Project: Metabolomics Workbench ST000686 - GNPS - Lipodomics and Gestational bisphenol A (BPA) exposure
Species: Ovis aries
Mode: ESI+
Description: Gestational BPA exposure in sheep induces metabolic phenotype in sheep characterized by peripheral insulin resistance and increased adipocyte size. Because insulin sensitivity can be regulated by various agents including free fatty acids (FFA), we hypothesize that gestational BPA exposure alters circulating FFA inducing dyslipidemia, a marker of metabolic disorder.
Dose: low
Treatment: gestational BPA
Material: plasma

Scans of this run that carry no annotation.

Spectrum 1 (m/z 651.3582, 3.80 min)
165.0307=3%
253.1000=1%
297.1253=1%
353.1868=11%
539.2286=2%
559.4360=1%
591.1636=1%
591.3210=1%
595.2918=11%
634.3124=2%
651.3562=100%

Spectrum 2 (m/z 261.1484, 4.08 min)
71.0875=4%
98.9750=100%
99.9801=25%
116.9849=8%
140.0000=26%
141.0058=20%
158.9940=12%
159.0313=11%
159.0797=5%
160.0008=8%
160.0380=25%
201.0220=6%
201.0647=20%
218.9462=6%

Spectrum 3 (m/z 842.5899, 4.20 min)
184.0732=33%
674.4388=21%
806.5706=78%
824.5807=100%
842.5913=84%

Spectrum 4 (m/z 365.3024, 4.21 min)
69.0776=2%
88.0779=23%
88.1132=16%
113.0579=1%
185.0478=2%
189.0900=8%
189.1009=3%
203.0516=6%
281.1975=2%
307.2834=2%
329.3260=1%
333.2742=3%
347.3295=7%
365.3029=100%

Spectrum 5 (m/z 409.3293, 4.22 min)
69.0788=1%
149.0231=5%
150.0287=5%
195.1222=4%
195.1331=2%
265.2520=3%
373.3470=1%
377.3031=5%
377.3437=10%
391.3578=10%
392.2956=6%
409.3296=100%

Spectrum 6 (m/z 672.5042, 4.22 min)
133.0650=5%
177.0904=31%
184.0733=7%
219.1734=2%
301.1395=2%
393.2939=4%
393.3044=2%
394.3022=13%
459.2715=7%
511.3694=5%
577.0872=4%
654.5037=4%
655.5097=8%
672.5057=100%

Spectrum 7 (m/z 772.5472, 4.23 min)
184.0720=38%
532.2818=4%
710.7141=1%
750.4422=17%
754.5400=100%
754.5963=2%
772.5464=93%

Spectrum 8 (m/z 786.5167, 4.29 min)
59.0621=7%
125.0012=1%
184.0727=15%
394.3102=1%
483.2406=1%
617.3067=1%
727.1750=1%
768.5519=21%
784.0168=1%
786.5148=100%

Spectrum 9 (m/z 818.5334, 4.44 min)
184.0719=7%
617.4534=1%
635.4623=14%
747.4508=2%
759.4548=23%
760.5842=1%
800.5795=6%
818.5278=100%

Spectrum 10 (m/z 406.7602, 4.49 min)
86.0975=4%
124.9987=7%
163.0150=6%
295.1947=8%
313.2010=3%
317.1778=100%
318.1819=17%
335.1900=31%
336.1902=6%
353.2015=5%
389.3404=4%
397.7537=16%
398.2547=9%
406.7593=26%

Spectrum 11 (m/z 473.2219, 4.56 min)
117.0099=2%
129.0097=1%
147.0200=11%
147.1166=4%
159.0205=2%
165.0314=5%
210.9911=3%
229.0014=5%
305.0336=3%
361.0967=9%
361.1920=3%
417.1593=100%
417.2556=3%
473.2212=42%

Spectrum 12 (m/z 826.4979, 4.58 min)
184.0727=8%
185.0750=2%
186.0762=1%
390.1642=2%
608.3281=3%
767.4549=1%
790.5720=1%
806.5708=1%
808.5758=32%
826.4976=100%

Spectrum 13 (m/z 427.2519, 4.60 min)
164.9838=17%
178.9994=29%
180.9782=8%
194.9943=9%
210.9883=4%
247.0616=13%
261.0772=4%
263.0587=5%
265.0681=3%
279.0896=3%
329.1449=2%
344.9819=2%
409.3752=3%
427.2516=100%

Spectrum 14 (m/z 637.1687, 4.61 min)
164.9518=4%
182.9631=1%
192.9599=2%
315.0548=1%
328.9792=5%
333.0679=1%
337.0263=2%
417.0840=3%
463.0481=2%
479.0856=5%
581.1050=100%
581.2425=12%
620.2878=1%
637.1684=68%

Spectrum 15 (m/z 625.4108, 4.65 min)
119.0855=29%
223.0518=24%
271.2048=15%
279.1135=21%
335.1735=11%
397.0613=9%
433.1544=12%
453.1221=32%
509.1835=77%
513.1961=8%
565.2450=100%
569.2585=9%
621.3122=17%
625.4067=51%

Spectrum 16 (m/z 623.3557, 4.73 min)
223.0525=16%
224.0562=13%
272.2094=13%
280.1188=16%
336.1812=16%
337.1839=14%
434.1579=12%
435.1603=14%
454.1261=18%
455.1293=27%
510.1891=47%
511.1921=100%
566.2513=20%
567.2546=80%

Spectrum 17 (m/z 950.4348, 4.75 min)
433.1620=2%
453.1228=1%
509.1855=4%
621.3093=16%
638.3370=4%
640.2866=2%
640.7915=1%
649.2866=1%
774.3586=1%
821.4648=1%
892.5960=1%
945.3923=2%
947.3567=3%
950.4335=100%

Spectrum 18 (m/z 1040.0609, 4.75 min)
341.1785=3%
419.2592=2%
478.3270=8%
479.3335=5%
504.3465=5%
720.9219=2%
728.9128=5%
729.4112=24%
729.9150=58%
730.4182=23%
937.4776=2%
979.4801=2%
980.4985=4%
1040.0667=100%

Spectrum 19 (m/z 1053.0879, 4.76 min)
367.1956=4%
386.2117=3%
432.2675=4%
478.3293=12%
479.3348=6%
504.3428=3%
643.2949=3%
741.9148=10%
742.4202=39%
742.9223=49%
743.4213=13%
1005.5008=3%
1006.5089=5%
1053.0734=100%

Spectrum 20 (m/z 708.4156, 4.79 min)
88.0771=24%
88.1135=100%
335.1784=1%
453.1212=2%
509.1850=6%
565.2477=6%
621.3097=51%
643.2924=2%
706.1197=5%

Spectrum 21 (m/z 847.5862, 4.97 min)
663.4943=10%
664.4977=65%
787.4866=9%
788.4910=100%
844.8348=3%

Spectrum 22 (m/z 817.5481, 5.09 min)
163.1110=6%
179.1057=5%
184.0750=4%
219.1742=18%
364.1878=5%
470.2291=7%
526.2910=9%
576.2710=6%
582.3564=2%
632.3316=15%
688.3954=41%
744.4583=19%
800.5178=9%
817.5488=100%

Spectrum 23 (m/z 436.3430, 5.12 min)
71.0861=3%
149.0222=53%
167.0315=4%
167.0424=2%
184.0755=21%
261.1489=5%
279.1591=17%
316.9070=6%
391.2828=42%
436.3443=100%

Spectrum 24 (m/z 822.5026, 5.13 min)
184.0728=5%
386.1687=2%
604.3348=3%
639.4945=3%
763.4857=8%
766.4355=1%
804.5717=12%
819.8476=1%
822.5040=100%

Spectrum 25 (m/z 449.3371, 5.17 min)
59.0628=100%
59.0847=5%
109.1022=2%
184.0747=1%
193.1224=3%
298.2868=5%
350.3372=6%
408.3246=8%
431.3849=11%
431.4317=4%
432.8854=2%

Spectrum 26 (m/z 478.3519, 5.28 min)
88.0760=77%
88.1124=100%
149.0227=5%
391.2700=3%
478.3494=82%

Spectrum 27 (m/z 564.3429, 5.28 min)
203.1423=4%
217.1645=2%
219.1731=87%
244.1343=1%
260.1642=29%
303.1713=1%
346.1754=55%
564.3419=100%

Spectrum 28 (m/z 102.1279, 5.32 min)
53.0032=1%
57.0714=2%
58.0670=6%
58.0761=1%
60.0471=76%
60.0829=46%
61.0664=1%
72.0838=1%
74.0983=2%
102.1295=100%

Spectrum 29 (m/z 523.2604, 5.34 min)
107.0492=8%
121.0613=2%
131.0500=3%
131.0855=8%
133.0616=2%
141.0686=1%
144.0575=2%
145.0628=2%
149.0235=1%
159.0206=11%
159.0800=52%
215.0807=10%
253.1231=7%
523.2603=100%

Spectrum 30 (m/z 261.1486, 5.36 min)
98.9752=100%
99.9790=57%
140.0003=31%
141.0049=31%
141.0398=14%
159.0322=25%
160.0350=28%
177.0430=5%
178.0491=5%
201.0656=11%
220.0913=6%

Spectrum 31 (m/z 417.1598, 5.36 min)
79.0606=4%
91.0556=5%
117.0832=5%
119.0849=4%
125.0026=13%
184.0726=79%
223.0512=6%
229.0000=12%
271.2030=4%
335.1785=8%
361.0962=14%
367.2658=4%
400.3502=7%
417.1575=100%

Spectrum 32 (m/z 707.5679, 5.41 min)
184.0709=1%
494.4891=1%
500.4856=2%
518.4974=2%
524.5000=17%
621.3374=1%
631.3209=1%
646.4207=1%
648.4923=27%
690.5321=1%
705.2849=1%
707.5662=100%

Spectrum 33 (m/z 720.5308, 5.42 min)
100.1115=4%
184.0727=9%
185.0770=2%
500.4818=5%
501.4861=4%
518.4866=4%
519.4945=2%
524.4986=5%
621.3458=51%
648.4895=5%
667.5330=1%
680.4332=2%
690.9926=16%
720.5330=100%

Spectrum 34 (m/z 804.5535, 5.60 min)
184.0722=18%
219.1731=11%
220.1766=10%
221.1796=4%
222.1836=1%
621.4762=1%
745.4769=1%
786.5969=7%
787.5337=3%
804.5535=100%

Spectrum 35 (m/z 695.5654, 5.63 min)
86.0974=1%
124.9996=1%
184.0735=9%
360.2554=1%
482.4912=2%
488.4818=2%
506.4914=1%
512.5018=21%
580.5383=1%
610.3247=1%
636.4912=35%
693.3328=2%
695.5674=100%

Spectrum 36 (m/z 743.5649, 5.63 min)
184.0725=6%
185.0759=1%
560.5009=16%
684.4913=19%
743.5615=100%

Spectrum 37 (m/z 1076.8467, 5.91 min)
542.4931=5%
666.4805=17%
667.4842=4%
723.2331=1%
725.5566=100%
726.5610=21%
1076.8422=47%

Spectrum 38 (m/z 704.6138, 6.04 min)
86.0980=2%
125.0004=4%
184.0736=100%
185.0764=36%
686.5676=7%
702.3129=3%

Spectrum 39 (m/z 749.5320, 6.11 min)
146.9792=11%
184.0743=60%
502.5025=14%
503.5106=9%
522.5248=14%
523.4712=19%
545.4487=10%
545.5162=51%
621.4315=26%
669.4981=100%
682.4439=11%
690.4761=58%
720.0414=42%
720.5054=17%

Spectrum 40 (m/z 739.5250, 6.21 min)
146.9816=2%
534.5227=2%
556.5056=61%
680.4981=100%

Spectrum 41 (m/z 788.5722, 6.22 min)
86.0979=19%
184.0733=100%
198.0898=9%
478.3279=5%
556.5074=29%
579.5310=5%
599.5020=7%
603.5344=18%
605.4933=16%
680.4990=15%
717.5938=12%
728.5746=16%
729.4790=77%
770.5845=7%

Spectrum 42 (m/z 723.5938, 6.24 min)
184.0721=15%
185.0732=1%
265.1222=3%
361.2728=1%
362.2393=1%
510.5237=2%
516.5117=2%
540.4771=1%
540.5322=13%
664.4619=1%
664.5254=24%
721.2438=1%
723.5967=100%

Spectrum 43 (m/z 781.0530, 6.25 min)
184.0730=51%
185.0753=8%
478.3308=6%
534.5226=2%
550.3301=5%
598.4888=5%
616.9290=2%
623.5032=3%
624.5085=2%
696.4638=4%
722.4825=4%
732.5573=2%
754.5372=3%
781.0538=100%

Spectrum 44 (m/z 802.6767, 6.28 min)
86.0985=7%
184.0737=7%
198.0890=3%
219.1735=1%
579.5414=1%
619.4794=1%
731.6039=4%
743.4681=1%
744.5510=1%
782.5659=1%
784.5892=2%
800.0863=1%
802.6782=100%

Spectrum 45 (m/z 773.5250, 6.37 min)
139.0141=1%
184.0726=11%
185.0756=3%
186.0767=1%
195.0022=12%
198.0879=12%
199.0925=3%
503.2722=1%
579.5351=13%
601.5223=3%
758.5558=1%
764.5847=2%
765.5742=2%
773.5297=100%

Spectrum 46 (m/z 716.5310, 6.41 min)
184.0731=73%
306.2819=2%
504.3445=2%
575.5035=100%
601.5231=4%
714.2214=1%

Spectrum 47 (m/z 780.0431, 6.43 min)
86.0977=2%
146.9818=13%
184.0731=16%
465.2374=3%
524.3141=1%
575.5031=21%
597.4854=80%
721.4778=100%
758.5701=1%
778.0399=5%
780.0446=1%

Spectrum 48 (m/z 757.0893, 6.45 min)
124.9998=2%
184.0730=100%
185.0763=12%
478.3283=2%
502.3272=2%
575.4951=2%
628.9365=3%

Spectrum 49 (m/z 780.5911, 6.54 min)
146.9812=13%
184.0726=28%
575.5012=21%
597.4836=83%
721.4760=100%
778.0402=4%

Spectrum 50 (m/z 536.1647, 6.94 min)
147.0654=12%
149.0447=5%
221.0839=7%
223.0634=3%
265.0195=3%
281.0512=90%
299.0617=17%
326.9659=14%
341.0177=11%
344.9770=2%
415.0365=25%
503.1072=33%
519.1380=28%
536.1649=100%

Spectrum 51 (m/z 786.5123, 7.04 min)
86.0983=4%
125.0006=8%
184.0735=100%
184.7909=2%
184.9576=7%
502.3288=2%
506.3604=1%
524.3711=5%
603.5333=2%
784.0711=14%

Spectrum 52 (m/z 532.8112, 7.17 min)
82.0696=4%
137.1295=2%
143.0129=1%
252.2697=5%
264.2690=100%
282.2798=6%
477.4707=7%
506.3624=8%

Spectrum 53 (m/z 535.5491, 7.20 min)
252.2686=10%
253.2721=10%
264.2692=91%
265.2728=100%
270.2786=2%
271.2825=2%
282.2797=14%
283.2831=15%
505.5172=6%
517.5177=20%
533.8094=2%

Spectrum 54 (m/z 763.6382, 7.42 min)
86.0972=1%
125.0002=4%
184.0734=100%
185.0763=28%
511.3604=2%
761.1451=5%

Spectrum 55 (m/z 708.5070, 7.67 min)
383.1402=2%
439.2018=4%
495.2655=19%
495.2924=1%
551.3272=30%
605.4591=1%
607.3912=38%
651.2222=1%
661.3618=1%
663.4534=67%
667.2347=5%
708.5118=100%

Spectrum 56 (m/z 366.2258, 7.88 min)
88.0769=58%
88.1132=100%
366.2245=13%

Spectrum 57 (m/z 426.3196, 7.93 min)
86.1001=2%
118.9203=3%
162.9454=16%
180.9564=2%
222.0198=3%
240.0306=2%
264.2698=12%
265.2749=3%
307.2016=2%
411.3159=4%
417.3144=11%
417.8146=7%
420.3168=2%
426.3191=100%

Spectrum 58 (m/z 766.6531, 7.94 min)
184.0717=7%
250.2517=1%
252.2685=1%
264.2682=20%
282.2750=1%
369.3498=2%
581.5478=2%
583.5139=1%
586.5909=8%
588.6053=3%
604.5980=2%
607.5588=1%
707.4983=15%
766.6522=100%

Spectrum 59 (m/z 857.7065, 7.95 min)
86.0977=4%
184.0735=3%
198.0865=3%
636.6193=3%
674.5189=7%
754.5508=6%
786.6366=8%
797.4910=2%
797.6345=2%
798.5132=12%
798.5653=3%
809.6502=2%
835.6641=2%
857.7085=100%

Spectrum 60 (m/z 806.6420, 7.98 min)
184.0733=6%
387.2909=1%
504.8474=1%
586.5927=1%
601.5212=1%
604.6016=1%
623.5014=4%
747.4936=4%
747.5330=1%
748.6194=1%
777.1010=2%
777.6055=1%
804.0269=1%
806.6460=100%

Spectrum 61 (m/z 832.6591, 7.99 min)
146.9819=1%
184.0732=3%
612.6044=2%
627.5354=1%
630.6169=2%
631.6230=1%
649.5163=14%
773.5105=17%
774.6320=1%
803.1211=2%
803.6263=2%
829.8923=1%
829.9891=1%
832.6620=100%

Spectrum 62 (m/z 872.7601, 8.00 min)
86.0972=5%
198.0883=4%
667.5961=3%
689.5557=3%
689.5831=6%
773.5105=3%
801.6111=2%
812.6246=10%
813.5787=24%
814.6243=3%
814.6744=4%
832.6652=4%
835.6708=2%
872.7592=100%

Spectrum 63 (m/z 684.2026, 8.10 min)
147.0650=2%
207.0317=2%
221.0827=4%
266.9968=3%
281.0502=4%
341.0166=17%
355.0696=13%
359.0269=4%
400.9840=2%
429.0872=30%
489.0582=1%
648.6261=1%
666.6392=3%
684.2007=100%

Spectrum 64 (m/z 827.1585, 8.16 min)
124.9995=2%
184.0730=100%
618.6168=2%
640.5956=12%
764.5891=10%
767.5992=2%
768.4969=1%
768.6026=4%
797.6193=3%
798.1297=1%
809.6905=4%
823.6616=5%
825.0187=2%
827.1587=43%

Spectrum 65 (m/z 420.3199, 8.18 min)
118.9202=4%
149.0241=3%
150.0241=2%
162.9469=15%
184.0718=2%
222.0208=5%
256.9645=2%
264.2695=10%
288.2005=3%
313.0060=3%
325.0383=3%
411.3156=25%
411.8135=5%
420.3188=100%

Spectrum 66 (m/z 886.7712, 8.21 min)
71.0737=1%
86.0978=4%
198.0881=2%
602.3126=1%
815.7006=4%
826.5677=1%
826.6696=1%
827.5512=1%
827.5894=1%
856.5731=1%
883.9025=1%
886.7728=100%

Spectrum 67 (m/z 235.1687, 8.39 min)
57.0730=12%
91.0571=4%
109.1022=1%
119.0870=1%
123.0420=2%
179.1061=25%
235.1690=100%

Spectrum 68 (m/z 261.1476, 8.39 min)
54.9933=4%
98.9759=100%
99.9788=9%
107.0854=8%
140.0035=26%
140.9612=9%
141.0063=27%
158.0117=9%
159.0343=27%
159.9990=24%
160.0331=27%
200.0598=14%
201.0612=21%
244.1241=11%

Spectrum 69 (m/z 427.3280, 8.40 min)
83.0505=1%
136.9337=1%
139.1116=2%
162.9471=10%
180.9602=2%
184.0728=3%
185.1170=11%
203.1244=3%
222.0197=2%
264.2703=6%
297.2442=2%
418.3221=15%
418.8230=3%
427.3275=100%

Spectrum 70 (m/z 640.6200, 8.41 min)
151.1516=2%
264.2661=3%
268.2627=3%
283.2632=10%
339.2901=31%
341.3051=49%
354.3722=3%
396.3839=1%
396.3965=2%
604.5999=6%
605.5501=72%
622.6083=10%
623.5594=2%
640.6119=100%

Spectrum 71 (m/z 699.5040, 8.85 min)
120.9662=1%
331.1903=1%
369.3482=1%
370.3545=1%
579.5348=10%
601.5158=12%
683.5298=1%
697.2556=1%
699.5013=100%

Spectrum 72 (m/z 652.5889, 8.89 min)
264.2682=2%
265.2719=3%
266.2798=2%
283.2651=1%
284.2940=1%
616.6341=3%
617.6196=1%
632.5765=1%
633.6312=1%
634.6413=14%
635.6276=1%
647.5569=1%
652.5894=100%

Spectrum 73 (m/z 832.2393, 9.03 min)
184.0727=4%
221.0836=5%
266.9991=1%
281.0505=8%
295.1035=1%
341.0177=3%
355.0694=27%
415.0349=4%
429.0880=5%
503.1069=5%
577.1248=2%
649.5159=4%
773.5081=4%
832.2398=100%

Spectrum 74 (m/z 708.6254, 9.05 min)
88.1106=2%
161.1311=2%
189.1624=2%
247.2385=2%
339.1925=4%
340.1967=1%
367.3394=2%
369.3514=37%
370.3559=6%
631.5974=6%
645.5622=13%
690.6129=1%
690.8121=4%
708.6282=100%

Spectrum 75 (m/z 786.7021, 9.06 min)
88.1128=5%
184.0730=100%
685.5565=14%
699.5969=5%
786.6949=45%

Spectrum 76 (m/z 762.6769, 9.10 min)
100.1123=13%
184.0724=100%
185.0762=5%
315.1620=3%
333.1707=5%
334.1739=3%
369.3492=3%
762.6703=81%

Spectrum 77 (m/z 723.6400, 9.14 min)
59.0617=15%
325.2128=5%
341.2083=3%
343.2257=10%
355.2224=2%
495.2699=3%
551.3279=3%
607.3870=4%
663.4562=13%
705.6484=2%
706.4833=3%
711.5695=31%
721.2704=3%
723.6396=100%

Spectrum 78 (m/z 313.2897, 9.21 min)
91.0557=68%
133.1005=4%
149.0224=100%
149.1319=5%
161.1307=4%
187.1475=5%
203.1778=5%
205.0851=20%
210.9290=8%
239.0668=6%
253.2193=6%
257.2451=4%
271.2355=5%
313.2863=81%

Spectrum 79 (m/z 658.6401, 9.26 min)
360.3512=19%
640.6274=100%
658.6459=22%

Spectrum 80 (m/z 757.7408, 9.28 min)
100.1121=14%
184.0733=15%
337.2409=35%
338.2433=27%
355.2503=11%
356.2555=9%
397.2921=4%
398.2968=4%
681.6270=13%
696.5828=5%
697.5864=100%
715.6024=3%
755.1737=2%
757.7391=49%

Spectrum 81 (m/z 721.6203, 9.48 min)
59.0622=8%
184.0706=1%
331.2200=1%
397.2788=6%
451.2168=9%
469.1980=1%
580.5372=13%
595.3356=5%
619.5400=1%
661.5487=1%
661.5778=2%
661.7792=1%
713.5828=1%
721.6260=100%

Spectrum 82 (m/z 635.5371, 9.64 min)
267.1931=15%
455.7498=1%
561.5514=1%
575.5696=1%
575.5947=1%
603.6144=3%
618.6196=1%
633.4717=1%
635.5362=100%

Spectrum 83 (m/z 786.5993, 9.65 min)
184.0727=21%
786.6005=100%

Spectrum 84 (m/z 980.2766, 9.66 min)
207.0308=1%
221.0834=3%
281.0514=6%
299.0605=1%
341.0189=3%
355.0718=7%
415.0377=2%
429.0886=11%
503.1075=9%
920.4203=1%
920.7129=1%
922.7392=1%
963.2561=3%
980.2783=100%

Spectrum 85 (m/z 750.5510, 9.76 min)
88.0752=1%
88.1135=14%
121.0311=1%
149.0246=9%
184.0737=1%
631.5447=3%
663.4485=7%
715.7230=2%
733.5500=2%
733.5880=6%
750.5578=100%

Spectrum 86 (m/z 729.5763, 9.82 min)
184.0716=2%
301.2141=6%
369.3581=2%
667.4033=1%
669.5573=69%
669.6949=1%
687.5773=1%
697.6502=1%
711.6901=4%
711.7425=2%
729.5768=100%

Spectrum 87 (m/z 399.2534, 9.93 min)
128.9574=5%
147.1149=6%
180.9774=9%
197.0808=17%
199.0723=14%
256.9647=28%
299.1587=12%
338.9673=92%
339.1702=7%
356.9758=9%
358.1516=7%
381.2757=6%
381.3150=18%
399.2500=100%

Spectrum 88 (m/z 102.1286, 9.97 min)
53.0063=1%
57.0734=2%
58.0680=27%
59.8998=1%
60.0473=33%
60.0842=45%
61.0905=1%
72.0826=4%
73.0904=1%
74.0986=14%
102.1294=100%

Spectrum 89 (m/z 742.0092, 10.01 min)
184.0728=1%
576.8423=2%
577.8526=24%
659.9289=12%
707.6718=1%
723.7444=1%
742.0061=100%

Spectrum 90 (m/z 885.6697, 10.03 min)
184.0768=1%
561.4835=1%
563.4956=1%
564.4990=2%
565.5018=2%
591.5328=1%
599.5052=2%
605.5001=1%
626.5270=1%
627.5219=2%
825.4640=1%
858.7745=1%
868.7360=2%
885.6693=100%

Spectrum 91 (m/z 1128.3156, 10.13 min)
221.0837=3%
281.0488=4%
295.1021=1%
341.0171=1%
355.0682=10%
369.1203=1%
415.0331=1%
429.0880=12%
503.1035=3%
577.1288=2%
913.7320=1%
1111.2717=3%
1111.3065=1%
1128.3107=100%
